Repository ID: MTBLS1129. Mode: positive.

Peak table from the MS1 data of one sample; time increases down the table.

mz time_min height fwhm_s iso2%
536.409 7.34 1.3e4 4 -
263.234 7.34 8.1e3 3 -
335.150 7.35 3.2e4 3 35
243.210 7.35 1.3e4 3 -
333.148 7.35 5.6e3 4 -
323.194 7.35 5.5e3 3 -
444.331 7.35 1.4e4 40 -
301.199 7.35 6.7e3 3 -
385.165 7.35 5.6e3 4 -
399.768 7.36 4.4e3 5 -
344.261 7.37 1.7e4 4 8
326.304 7.37 1.6e4 3 -
215.092 7.37 5.3e3 23 -
134.116 7.37 4.7e3 18 -
348.287 7.37 4.4e3 3 -
99.512 7.37 9.5e3 18 -
225.911 7.37 7.3e3 17 -
185.113 7.38 6.2e3 18 -
428.333 7.39 5.7e3 18 -
361.234 7.39 1.4e4 17 -
425.213 7.39 4.6e3 20 -
217.104 7.40 8.1e3 13 -
143.958 7.40 6.9e3 12 -
472.359 7.40 4.6e3 13 -
182.961 7.40 4.3e3 15 -
184.984 7.40 9.6e3 11 -
496.340 7.41 2.7e4 4 -
735.416 7.41 1.8e4 3 12
229.139 7.41 6.0e3 6 -
518.317 7.41 5.2e3 3 -
614.487 7.41 4.9e3 3 -
518.324 7.41 5.0e3 3 -
265.650 7.42 8.3e3 4 -
530.294 7.42 5.6e3 2 -
487.249 7.42 4.6e3 4 -
492.572 7.42 1.8e4 3 -
730.526 7.42 5.0e3 4 -
320.329 7.42 4.5e3 4 -
570.454 7.42 4.4e3 5 -
538.386 7.43 3.5e4 3 -
534.389 7.43 7.0e3 5 -
338.340 7.43 5.7e3 15 -
560.369 7.45 1.8e4 3 -
536.407 7.45 1.2e4 5 -
215.180 7.46 1.0e4 3 -
558.389 7.46 9.6e3 3 -
389.178 7.46 9.6e3 3 -
245.151 7.46 8.7e3 4 -
802.534 7.46 8.6e3 3 -
233.152 7.46 6.2e3 3 -
287.197 7.46 6.0e3 3 -
283.203 7.46 6.0e3 3 -
526.430 7.46 5.3e3 4 -
467.117 7.46 5.3e3 4 -
796.616 7.46 5.3e3 4 -
452.168 7.46 4.9e3 3 -
293.225 7.46 3.3e4 3 -
810.596 7.46 2.8e4 3 -
518.359 7.46 1.9e4 5 -
383.165 7.46 1.9e4 4 -
735.392 7.46 1.2e4 3 44
717.414 7.46 1.2e4 3 27
269.224 7.46 1.1e4 3 -
259.166 7.46 1.1e4 2 -
723.432 7.46 1.1e4 3 -
215.176 7.46 9.7e3 2 -
247.167 7.46 9.5e3 4 -
752.523 7.46 9.2e3 4 -
725.555 7.46 8.8e3 4 -
727.567 7.46 8.7e3 3 -
435.180 7.46 8.6e3 5 -
115.053 7.46 8.5e3 3 -
128.061 7.46 8.3e3 3 -
273.183 7.46 7.1e3 3 -
175.147 7.46 6.4e3 3 -
437.193 7.46 6.3e3 11 -
131.084 7.46 5.7e3 3 -
768.577 7.46 5.7e3 4 -
382.163 7.46 5.3e3 4 -
145.100 7.46 5.3e3 3 -
778.535 7.46 5.1e3 3 -
829.548 7.46 4.8e3 3 -
207.136 7.46 4.6e3 3 -
161.130 7.46 4.5e3 3 -
832.586 7.46 4.5e3 3 -
757.552 7.46 4.5e3 4 -
804.549 7.46 4.4e3 4 -
201.165 7.46 4.4e3 3 -
441.199 7.46 4.3e3 3 -
133.062 7.46 4.3e3 30 -
443.250 7.46 4.3e3 12 -
261.130 7.47 6.8e3 10 -
453.158 7.47 4.4e3 5 31
129.067 7.47 4.3e3 3 -
370.279 7.47 6.6e3 3 -
305.247 7.48 2.7e4 4 -
450.290 7.48 5.9e3 8 -
229.143 7.48 5.7e3 4 -
502.326 7.48 8.7e3 4 -
199.187 7.48 8.6e3 31 -
522.353 7.48 6.2e3 3 -
562.424 7.49 6.9e3 4 -
679.417 7.49 5.5e3 3 -
100.510 7.50 4.5e3 18 -
709.493 7.50 4.4e3 10 -
354.288 7.50 5.4e3 24 -
149.081 7.50 5.1e3 18 -
166.104 7.50 4.5e3 18 -
241.884 7.51 9.2e3 3 -
151.032 7.51 7.3e3 2 -
77.038 7.51 7.2e3 2 -
452.173 7.51 6.4e3 2 -
280.095 7.51 5.6e3 12 -
256.263 7.52 2.1e4 4 -
665.465 7.52 7.3e3 31 -
146.979 7.52 5.9e3 31 -
318.224 7.53 8.8e3 3 -
299.192 7.53 4.5e3 2 -
352.177 7.54 2.7e4 3 38
311.150 7.54 2.4e4 2 38
238.222 7.54 1.6e4 3 -
255.232 7.54 1.3e4 2 -
334.204 7.54 1.2e4 3 -
293.177 7.54 8.5e3 2 -
378.297 7.54 7.2e3 10 -
219.210 7.54 3.5e4 3 -
350.177 7.54 4.6e3 2 -
309.141 7.55 4.7e3 2 -
377.187 7.55 1.7e4 2 -
377.684 7.55 7.9e3 2 -
368.199 7.56 2.9e4 3 -
714.737 7.56 2.7e4 2 -
738.398 7.56 1.8e4 3 -
378.183 7.56 8.5e3 2 -
753.360 7.56 7.8e3 3 -
360.212 7.56 6.7e3 2 -
455.181 7.56 3.0e4 3 -
735.671 7.56 2.4e4 2 -
473.411 7.56 1.8e4 2 -
159.076 7.56 1.7e4 3 -
325.136 7.56 8.2e3 3 -
529.254 7.56 7.2e3 3 -
724.750 7.56 5.0e3 2 -
804.400 7.57 1.6e4 3 11
757.375 7.57 9.8e3 3 -
787.409 7.57 5.4e3 3 -
510.449 7.57 4.5e3 4 -
721.550 7.57 4.3e3 1 -
411.179 7.57 9.1e3 6 -
703.446 7.57 8.1e3 3 -
777.378 7.57 6.8e3 3 45
370.275 7.58 9.5e3 13 -
633.518 7.58 9.1e3 3 -
628.536 7.58 6.6e3 12 -
173.131 7.58 6.2e3 3 -
358.166 7.58 5.6e3 2 -
522.357 7.58 5.5e3 4 -
207.137 7.58 3.5e4 3 -
687.387 7.58 2.1e4 4 44
128.061 7.58 1.8e4 3 -
605.547 7.58 1.8e4 4 -
203.179 7.58 1.7e4 3 -
115.053 7.58 1.7e4 3 -
249.185 7.58 1.6e4 4 -
131.084 7.58 1.5e4 3 -
171.116 7.58 1.4e4 3 -
209.152 7.58 1.3e4 3 -
185.130 7.58 1.2e4 3 -
177.163 7.58 1.2e4 3 -
199.147 7.58 1.1e4 1 -
307.666 7.58 1.0e4 2 -
175.147 7.58 9.8e3 3 -
121.100 7.58 9.7e3 3 -
609.486 7.58 9.6e3 3 -
147.116 7.58 9.3e3 3 -
91.054 7.58 9.3e3 3 -
755.369 7.58 9.0e3 4 -
717.893 7.58 9.0e3 2 -
346.272 7.58 8.9e3 3 -
145.100 7.58 8.8e3 3 -
117.069 7.58 8.5e3 3 -
105.069 7.58 8.2e3 3 -
133.099 7.58 7.8e3 2 -
137.132 7.58 7.8e3 3 -
712.453 7.58 7.7e3 2 -
149.094 7.58 7.7e3 3 -
163.148 7.58 7.5e3 4 -
213.163 7.58 7.1e3 3 -
119.083 7.58 6.8e3 3 -
575.500 7.58 6.8e3 5 -
187.147 7.58 6.8e3 3 -
157.100 7.58 6.5e3 3 -
629.546 7.58 6.1e3 5 -
243.210 7.58 6.0e3 3 -
338.338 7.58 5.9e3 3 -
724.517 7.58 5.7e3 4 -
143.085 7.58 5.6e3 3 -
241.194 7.58 5.5e3 3 -
205.194 7.58 5.1e3 3 -
625.516 7.58 5.0e3 6 -
227.180 7.58 4.8e3 2 -
508.300 7.58 4.7e3 7 -
168.080 7.58 4.7e3 2 -
118.064 7.59 3.7e4 11 -
359.165 7.59 3.0e4 4 -
217.158 7.59 2.1e4 3 -
245.224 7.59 1.9e4 3 -
603.534 7.59 1.8e4 5 -
703.572 7.59 1.6e4 10 -
249.181 7.59 1.5e4 4 -
577.517 7.59 1.4e4 5 -
135.116 7.59 1.2e4 4 -
365.176 7.59 1.1e4 3 -
191.179 7.59 1.1e4 4 -
739.390 7.59 9.7e3 3 -
189.125 7.59 9.6e3 3 -
161.094 7.59 9.1e3 3 -
193.122 7.59 8.8e3 3 -
129.068 7.59 8.5e3 3 -
167.105 7.59 8.2e3 3 -
592.469 7.59 7.1e3 5 -
263.198 7.59 6.7e3 3 -
271.282 7.59 6.6e3 4 -
614.454 7.59 6.0e3 4 -
546.354 7.59 5.4e3 4 -
181.121 7.59 5.3e3 3 -
231.173 7.59 5.2e3 3 -
794.592 7.59 5.1e3 4 -
727.567 7.59 2.1e4 4 15
669.416 7.59 1.9e4 5 -
627.531 7.59 1.5e4 5 -
796.602 7.59 1.2e4 3 -
151.147 7.59 7.6e3 3 -
599.502 7.59 7.5e3 5 -
601.517 7.59 6.9e3 4 -
337.103 7.59 5.2e3 15 -
443.250 7.59 4.7e3 8 -
802.532 7.60 3.0e4 4 -
675.432 7.60 2.1e4 3 -
417.198 7.60 1.5e4 4 -
524.306 7.60 8.9e3 2 -
835.663 7.60 7.5e3 4 -
744.562 7.60 7.4e3 12 -
485.187 7.60 6.7e3 4 -
813.682 7.60 6.0e3 10 -
706.588 7.60 5.7e3 9 -
716.398 7.60 6.3e3 2 -
480.566 7.60 5.7e3 2 -
364.162 7.61 1.2e4 2 -
313.273 7.61 1.1e4 3 -
427.303 7.61 6.7e3 23 -
774.612 7.61 5.9e3 4 -
851.552 7.61 4.8e3 4 -
282.277 7.61 3.8e4 4 -
425.286 7.62 1.7e4 3 -
544.375 7.62 8.0e3 5 -
123.090 7.63 6.0e3 26 -
510.356 7.63 9.7e3 4 -
445.340 7.65 4.6e3 5 -
369.208 7.65 2.3e4 2 -
385.180 7.65 7.1e3 3 -
185.114 7.65 6.1e3 6 -
247.167 7.65 5.5e3 3 -
354.285 7.65 4.9e3 5 -
751.405 7.65 4.5e3 3 -
353.233 7.65 4.4e3 2 -
387.181 7.66 3.1e4 3 -
313.254 7.66 1.6e4 2 -
511.202 7.67 6.9e3 2 -
417.199 7.67 5.3e3 4 -
359.243 7.67 4.6e3 2 -
574.384 7.67 1.2e4 3 -
437.192 7.67 1.2e4 6 -
552.403 7.67 6.3e3 4 -
689.397 7.67 5.9e3 4 -
471.331 7.67 4.3e3 30 -
341.303 7.68 2.9e4 9 -
506.360 7.68 1.3e4 4 -
465.236 7.68 1.0e4 4 -
604.533 7.68 6.3e3 2 -
369.343 7.68 6.2e3 3 -
770.585 7.68 4.6e3 3 -
583.323 7.68 3.3e4 8 6
175.147 7.68 2.1e4 3 -
565.312 7.68 1.9e4 9 -
161.131 7.68 1.8e4 3 -
189.162 7.68 1.8e4 3 -
782.846 7.68 1.8e4 4 -
546.484 7.68 1.7e4 4 -
263.530 7.68 1.6e4 2 -
728.572 7.68 1.5e4 4 -
705.587 7.68 1.4e4 10 -
147.115 7.68 1.4e4 3 -
207.172 7.68 1.3e4 3 -
179.141 7.68 1.3e4 3 -
133.100 7.68 1.2e4 3 -
746.594 7.68 9.7e3 21 -
105.069 7.68 8.8e3 3 -
135.115 7.68 8.7e3 3 -
797.619 7.68 7.9e3 4 -
303.217 7.68 7.0e3 3 -
91.054 7.68 6.9e3 3 -
181.158 7.68 6.7e3 3 -
588.440 7.68 6.1e3 5 -
790.548 7.68 6.0e3 3 -
219.210 7.68 5.9e3 3 -
770.608 7.68 5.6e3 5 -
167.142 7.68 5.5e3 3 -
95.085 7.68 5.4e3 3 -
757.388 7.68 5.0e3 3 -
735.582 7.68 4.8e3 7 -
725.552 7.69 3.7e4 4 -
335.165 7.69 3.1e4 4 -
413.266 7.69 2.4e4 18 -
734.567 7.69 1.5e4 9 -
193.158 7.69 1.5e4 3 -
835.657 7.69 1.4e4 4 -
149.131 7.69 1.4e4 3 -
163.147 7.69 1.3e4 3 -
762.601 7.69 1.2e4 9 -
536.369 7.69 1.2e4 2 -
344.242 7.69 1.2e4 4 18
403.283 7.69 1.0e4 3 -
543.473 7.69 9.6e3 3 -
165.127 7.69 9.0e3 3 -
360.220 7.69 8.9e3 4 -
518.320 7.69 8.1e3 4 -
119.084 7.69 8.1e3 3 -
341.161 7.69 7.9e3 4 -
121.100 7.69 7.3e3 3 -
109.100 7.69 7.1e3 3 -
259.242 7.69 7.1e3 3 -
724.510 7.69 6.9e3 5 -
320.195 7.69 6.9e3 3 -
558.352 7.69 6.7e3 3 -
776.525 7.69 6.7e3 4 -
878.582 7.69 6.6e3 5 -
395.350 7.69 6.4e3 3 -
774.621 7.69 6.1e3 5 -
561.489 7.69 5.4e3 3 -
822.631 7.69 5.3e3 3 -
838.624 7.69 5.2e3 4 -
550.428 7.69 4.3e3 3 -
834.594 7.69 2.8e4 4 -
393.200 7.69 2.6e4 4 -
726.508 7.69 2.5e4 4 -
832.582 7.69 2.1e4 4 -
707.374 7.69 1.8e4 4 -
461.187 7.69 1.4e4 3 -
639.388 7.69 1.3e4 4 50
766.568 7.69 1.3e4 4 -
624.318 7.69 1.2e4 15 -
221.224 7.69 1.1e4 3 -
709.372 7.69 8.6e3 3 -
941.608 7.69 7.2e3 3 51
822.641 7.69 5.8e3 3 -
727.567 7.70 3.4e4 4 -
768.579 7.70 2.5e4 4 -
798.542 7.70 1.2e4 5 -
836.612 7.70 1.1e4 4 -
614.451 7.70 9.5e3 4 -
794.594 7.70 8.6e3 5 -
723.495 7.70 8.5e3 4 -
700.485 7.70 6.9e3 4 -
546.351 7.70 6.0e3 2 -
818.595 7.70 5.8e3 4 -
342.306 7.70 5.5e3 8 -
740.556 7.70 5.5e3 4 -
334.167 7.70 5.3e3 3 -
473.142 7.70 4.7e3 3 -
854.564 7.70 2.1e4 4 14
301.074 7.70 1.2e4 16 -
533.387 7.70 1.2e4 27 -
876.567 7.70 1.1e4 5 -
600.399 7.70 6.8e3 3 -
775.360 7.70 6.0e3 3 -
457.350 7.70 5.2e3 4 -
850.552 7.71 2.1e4 5 26
713.443 7.71 5.2e3 22 -
820.518 7.71 5.0e3 5 -
741.552 7.71 4.6e3 4 -
218.151 7.71 4.6e3 6 -
767.570 7.71 4.3e3 4 -
824.550 7.71 6.6e3 6 -
645.297 7.72 1.1e4 17 -
218.148 7.72 4.8e3 3 -
537.339 7.73 2.8e4 23 -
353.265 7.73 6.4e3 3 -
716.551 7.73 4.7e3 4 -
494.317 7.74 8.9e3 27 -
672.525 7.76 5.8e3 3 -
369.336 7.78 1.2e4 3 -
762.586 7.78 7.9e3 4 -
774.611 7.78 4.4e3 4 -
492.344 7.78 1.7e4 3 -
554.318 7.78 1.7e4 3 -
533.343 7.78 1.7e4 2 -
548.304 7.78 5.5e3 3 -
510.585 7.78 5.1e3 2 -
210.127 7.79 9.9e3 3 -
